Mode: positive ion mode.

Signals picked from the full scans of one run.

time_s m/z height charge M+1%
1008 512.505 4.1e1 - -
1008 553.545 3.8e1 - -
1008 714.674 2.5e1 - -
1008 243.934 1.8e1 - -
1008 136.019 1.3e1 - -
1008 602.553 6.4e1 - -
1008 397.314 1.6e1 - -
1008 483.456 1.2e1 - -
1008 617.413 1.1e1 - -
1009 567.551 4.0e1 - -
1009 586.529 3.1e1 - -
1009 143.065 2.3e1 - -
1009 680.593 1.4e1 - -
1009 631.573 4.3e1 - -
1009 619.428 2.6e1 - -
1009 531.362 2.1e1 - -
1009 744.701 2.1e1 - -
1009 357.252 2.0e1 - -
1009 499.391 1.5e1 - -
1010 716.708 2.8e1 - -
1010 559.500 2.8e1 - -
1010 530.456 2.7e1 - -
1010 625.631 2.6e1 - -
1010 728.686 2.2e1 - -
1010 624.175 1.9e1 - -
1010 726.666 1.6e1 - -
1010 524.511 6.0e1 - -
1010 660.627 5.7e1 - -
1010 595.592 5.4e1 - -
1010 508.476 4.0e1 - -
1010 686.637 3.4e1 - -
1010 443.337 2.5e1 - -
1010 742.715 2.3e1 - -
1010 147.928 1.3e1 - -
1010 378.323 1.2e1 - -
1011 638.636 5.3e1 - -
1011 607.576 5.2e1 - -
1011 642.591 3.9e1 - -
1011 583.587 3.8e1 - -
1011 659.613 2.9e1 - -
1011 599.513 2.1e1 - -
1011 103.957 1.9e1 - -
1011 678.666 4.1e1 1 56
1011 656.579 3.4e1 1 67
1011 685.432 2.7e1 - -
1011 639.649 2.3e1 - -
1011 457.328 1.9e1 - -
1011 507.469 1.7e1 - -
1011 502.427 1.7e1 - -
1012 265.958 6.2e1 - -
1012 406.325 5.1e1 - -
1012 579.556 4.7e1 - -
1012 619.586 4.5e1 - -
1012 520.473 4.5e1 - -
1012 647.619 3.9e1 - -
1012 643.580 2.7e1 - -
1012 732.717 2.4e1 - -
1012 696.639 2.2e1 - -
1012 559.485 2.0e1 - -
1012 313.229 1.8e1 - -
1012 546.496 4.6e1 - -
1012 553.539 3.9e1 - -
1012 539.527 3.5e1 - -
1012 665.671 1.9e1 - -
1013 482.465 2.7e1 - -
1013 186.140 1.7e1 - -
1013 526.517 5.8e1 - -
1013 588.535 5.8e1 - -
1013 583.598 3.8e1 - -
1013 649.628 3.6e1 - -
1013 614.551 3.5e1 - -
1013 770.838 3.4e1 - -
1013 584.605 3.0e1 - -
1013 523.486 2.9e1 - -
1013 611.606 2.3e1 - -
1013 399.299 2.1e1 - -
1013 500.513 1.9e1 - -
1013 686.429 1.6e1 - -
1013 742.730 1.2e1 - -
1014 584.587 4.8e1 - -
1014 581.563 4.4e1 - -
1014 496.473 3.9e1 - -
1014 677.662 3.2e1 - -
1014 558.485 3.2e1 - -
1014 704.681 3.6e1 - -
1014 670.624 3.1e1 - -
1014 521.129 3.0e1 - -
1014 530.827 1.9e1 - -
1014 504.100 1.3e1 - -
1015 566.877 4.4e1 - -
1015 554.164 3.9e1 - -
1015 560.092 2.7e1 - -
1015 721.715 1.9e1 - -
1015 687.643 1.8e1 - -
1015 111.016 1.5e1 - -
1015 660.622 6.1e1 - -
1015 544.477 3.5e1 - -
1015 549.512 3.2e1 - -
1015 706.700 3.1e1 - -
1016 498.897 5.0e1 - -
1016 647.631 4.5e1 - -
1016 623.611 4.1e1 - -
1016 512.504 4.6e1 - -
1016 510.488 4.3e1 - -
1016 484.461 2.8e1 - -
1016 685.617 2.5e1 - -
1016 702.856 2.5e1 - -
1016 741.845 1.9e1 - -
1017 616.574 5.5e1 - -
1017 628.555 4.3e1 - -
1017 569.576 3.8e1 - -
1017 603.550 3.5e1 - -
1017 129.986 2.7e1 - -
1017 690.671 3.7e1 - -
1017 617.569 3.7e1 - -
1017 704.693 3.0e1 - -
1017 401.929 2.4e1 - -
1017 455.357 2.3e1 - -
1018 562.517 6.1e1 - -
1018 652.652 5.0e1 - -
1018 560.505 4.9e1 - -
1018 633.605 4.4e1 - -
1018 678.677 4.3e1 - -
1018 670.615 3.8e1 - -
1018 537.526 3.4e1 - -
1018 572.491 3.4e1 - -
1018 702.687 3.4e1 - -
1018 684.630 2.9e1 - -
1018 102.087 1.7e1 - -
1018 401.279 1.6e1 - -
1018 540.535 5.8e1 - -
1018 658.617 5.6e1 - -
1018 498.888 3.6e1 - -
1018 357.265 1.4e1 - -
1018 452.421 1.4e1 - -
1019 583.598 3.8e1 - -
1019 586.517 3.5e1 - -
1019 514.526 2.6e1 - -
1019 656.595 3.8e1 - -
1019 506.456 2.9e1 - -
1019 708.706 2.3e1 - -
1020 958.560 3.7e1 - -
1020 877.816 1.1e1 - -
1020 690.663 4.2e1 - -
1020 605.567 4.1e1 - -
1020 567.549 4.0e1 - -
1020 572.504 3.6e1 - -
1020 697.639 3.2e1 - -
1020 686.422 2.4e1 - -
1020 573.493 2.4e1 - -
1020 313.233 2.4e1 - -
1020 714.664 2.3e1 - -
1020 504.443 1.9e1 - -
1021 853.447 5.1e1 - -
1021 266.166 4.9e1 - -
1021 706.692 2.9e1 - -
1021 129.988 2.2e1 - -
1021 394.311 1.5e1 - -
1021 327.255 1.2e1 - -
1021 517.411 1.9e1 - -
1022 662.641 5.6e1 - -
1022 685.417 4.7e1 - -
1022 519.453 2.3e1 - -
1022 492.441 2.3e1 - -
1022 513.517 2.1e1 - -
1022 558.485 3.2e1 - -
1022 1231.491 1.7e1 - -
1022 499.491 1.3e1 - -
1023 510.491 6.3e1 - -
1023 595.579 5.1e1 - -
1023 551.516 4.3e1 - -
1023 1066.560 3.3e1 - -
1023 935.494 3.1e1 - -
1023 643.559 2.8e1 - -
1023 921.433 2.1e1 - -
1023 887.436 1.9e1 - -
1023 355.278 1.9e1 - -
1023 457.314 1.8e1 - -
1023 548.513 6.0e1 - -
1023 581.568 5.0e1 - -
1023 1029.541 4.7e1 - -
1023 617.572 4.5e1 - -
1023 1095.523 3.6e1 - -
1023 956.605 3.2e1 - -
1023 1163.521 3.1e1 - -
1023 975.528 2.6e1 - -
1023 895.479 2.5e1 - -
1023 663.464 2.3e1 - -
1023 466.422 2.0e1 - -
1023 447.902 1.2e1 - -
1024 146.978 4.7e1 - -
1024 572.512 4.5e1 - -
1024 532.472 4.0e1 - -
1024 603.556 3.7e1 - -
1024 915.449 3.2e1 - -
1024 535.499 2.6e1 - -
1024 686.438 2.4e1 - -
1024 674.649 6.1e1 - -
1024 658.620 5.6e1 - -
1024 605.577 5.0e1 - -
